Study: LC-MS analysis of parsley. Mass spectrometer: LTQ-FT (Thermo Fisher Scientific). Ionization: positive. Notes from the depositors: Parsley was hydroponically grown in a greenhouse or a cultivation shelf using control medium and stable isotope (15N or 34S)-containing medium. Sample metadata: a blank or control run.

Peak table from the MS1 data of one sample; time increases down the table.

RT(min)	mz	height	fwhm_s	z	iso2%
102.29	457.240	4.9e3	19	-	-
102.32	482.425	9.7e3	54	-	-
102.32	490.302	8.3e3	33	-	-
102.32	443.225	7.7e3	50	-	-
102.32	844.088	6.9e3	12	-	-
102.32	700.536	5.9e3	12	-	-
102.32	1287.175	5.7e3	25	-	-
102.32	702.517	5.3e3	62	-	-
102.32	632.474	5.2e3	21	-	-
102.32	544.385	4.3e3	14	-	-
102.32	634.345	4.3e3	21	-	-
102.32	660.469	4.1e3	23	-	-
102.36	938.865	8.7e3	81	-	-
102.39	613.923	9.6e3	16	-	-
102.39	436.306	7.7e3	45	-	-
102.39	500.271	7.1e3	21	-	-
102.39	749.424	6.7e3	21	-	-
102.39	620.365	6.2e3	72	-	-
102.39	486.416	5.8e3	82	-	-
102.39	570.458	5.6e3	35	-	-
102.39	596.562	5.3e3	31	-	-
102.39	638.340	5.0e3	21	-	-
102.43	480.281	8.8e3	8	-	-
102.43	517.346	8.8e3	268	-	-
102.43	611.605	8.2e3	12	-	-
102.43	428.249	7.9e3	73	-	-
102.43	554.318	7.5e3	39	-	-
102.43	716.532	7.4e3	89	-	-
102.43	522.328	7.4e3	44	-	-
102.43	418.244	7.3e3	174	-	-
102.43	999.290	6.0e3	46	-	-
102.43	456.281	5.9e3	46	-	-
102.43	474.306	5.8e3	10	-	-
102.46	448.291	9.3e3	54	-	-
102.46	516.232	9.0e3	295	-	-
102.46	614.463	8.4e3	143	-	-
102.46	502.274	8.4e3	21	-	-
102.46	600.484	8.0e3	104	-	-
102.46	572.453	7.7e3	217	-	-
102.46	636.360	7.4e3	170	-	-
